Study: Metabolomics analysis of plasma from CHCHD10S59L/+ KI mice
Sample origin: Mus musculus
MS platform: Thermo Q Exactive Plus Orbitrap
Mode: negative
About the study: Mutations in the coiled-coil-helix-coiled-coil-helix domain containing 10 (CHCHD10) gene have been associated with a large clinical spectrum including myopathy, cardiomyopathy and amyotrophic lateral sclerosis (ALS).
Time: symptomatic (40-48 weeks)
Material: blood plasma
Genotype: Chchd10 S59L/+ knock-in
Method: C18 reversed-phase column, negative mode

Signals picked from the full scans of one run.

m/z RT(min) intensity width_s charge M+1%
421.798 0.02 1.9e5 5 - -
250.858 0.02 1.9e5 2 - -
176.857 0.02 1.7e5 2 - -
300.832 0.02 1.6e5 6 - -
264.874 0.02 1.5e5 6 - -
192.932 0.02 1.4e5 7 - -
325.833 0.02 1.1e5 6 - -
100.903 0.02 1.0e5 1 - -
90.947 0.02 6.3e4 5 - -
386.842 0.02 2.9e5 6 - -
280.869 0.02 2.3e5 5 - -
252.830 0.02 2.0e5 6 - -
466.817 0.02 1.5e5 6 - -
362.784 0.03 1.7e5 5 - -
173.926 0.03 1.4e5 4 - -
441.787 0.03 8.6e4 5 - -
413.792 0.03 8.4e4 6 - -
288.807 0.04 5.9e4 9 - -
186.933 0.04 8.5e4 4 - -
218.924 0.04 7.3e4 11 - -
212.916 0.05 1.0e5 10 - -
326.793 0.06 5.7e4 9 - -
308.827 0.06 5.4e4 8 - -
322.873 0.08 6.2e4 7 - -
362.876 0.09 2.4e5 24 - -
379.878 0.09 6.4e4 18 - -
136.871 0.12 1.6e5 18 - -
138.868 0.12 6.7e4 13 - -
187.860 0.12 1.3e5 13 - -
387.115 0.12 1.2e5 2 - -
174.864 0.12 7.2e4 13 - -
134.874 0.15 1.4e5 18 - -
164.835 0.17 1.7e5 11 - -
142.946 0.21 7.3e4 6 - -
230.766 0.23 7.3e4 6 - -
232.764 0.23 1.0e5 7 - -
234.761 0.25 8.4e4 7 - -
172.829 0.26 2.1e5 14 - -
219.845 0.26 5.4e4 11 - -
168.835 0.26 2.8e5 15 - -
174.828 0.27 9.5e4 14 - -
246.864 0.27 1.2e5 11 - -
379.788 0.29 1.1e5 8 - -
455.787 0.30 1.2e5 9 - -
294.831 0.30 7.3e4 7 - -
172.863 0.30 5.7e4 9 - -
145.929 0.30 8.6e4 3 - -
364.784 0.30 6.0e4 7 - -
219.862 0.30 5.5e4 4 - -
172.929 0.31 5.8e4 15 - -
229.952 0.32 5.7e4 6 - -
496.790 0.32 5.6e4 15 - -
351.792 0.33 9.5e4 11 - -
174.926 0.33 6.7e4 11 - -
145.923 0.33 1.9e5 4 - -
116.894 0.33 6.9e4 4 - -
165.894 0.33 6.3e4 5 - -
407.782 0.34 7.9e4 10 - -
257.857 0.35 2.7e5 27 - -
308.857 0.35 6.5e4 6 - -
116.893 0.36 6.5e4 3 - -
111.019 0.36 2.2e5 25 - -
163.897 0.36 1.5e5 10 - -
316.779 0.36 1.2e5 8 - -
100.925 0.36 2.6e5 6 - -
100.932 0.36 9.2e4 4 - -
135.894 0.39 1.5e5 39 - -
100.932 0.40 1.2e5 6 - -
132.899 0.40 7.5e4 7 - -
214.859 0.40 6.5e4 20 - -
146.897 0.40 6.3e4 22 - -
388.801 0.40 6.9e4 16 - -
215.856 0.41 9.1e4 23 - -
115.907 0.41 7.9e4 4 - -
320.865 0.41 7.4e4 22 - -
119.932 0.41 6.1e4 11 - -
116.894 0.41 8.5e4 7 - -
391.809 0.41 5.7e4 20 - -
117.924 0.42 1.6e5 5 - -
342.855 0.42 8.9e4 43 - -
116.962 0.42 5.5e4 5 - -
306.859 0.43 2.1e5 38 - -
100.925 0.43 2.5e5 3 - -
158.892 0.44 2.0e5 47 - -
224.861 0.44 1.9e5 43 - -
192.890 0.44 7.6e4 10 - -
190.888 0.45 1.7e5 29 - -
374.784 0.45 1.3e5 31 - -
305.815 0.45 6.3e4 9 - -
199.850 0.45 2.0e5 25 - -
145.929 0.45 9.9e4 13 - -
133.923 0.45 9.5e4 12 - -
346.866 0.45 6.4e4 11 - -
197.807 0.45 8.9e4 1 - -
139.003 0.45 5.3e4 9 - -
174.863 0.46 8.1e4 7 - -
189.888 0.46 7.7e4 24 - -
258.857 0.48 7.4e4 8 - -
186.887 0.49 6.0e4 19 - -
256.820 0.49 5.7e4 6 - -
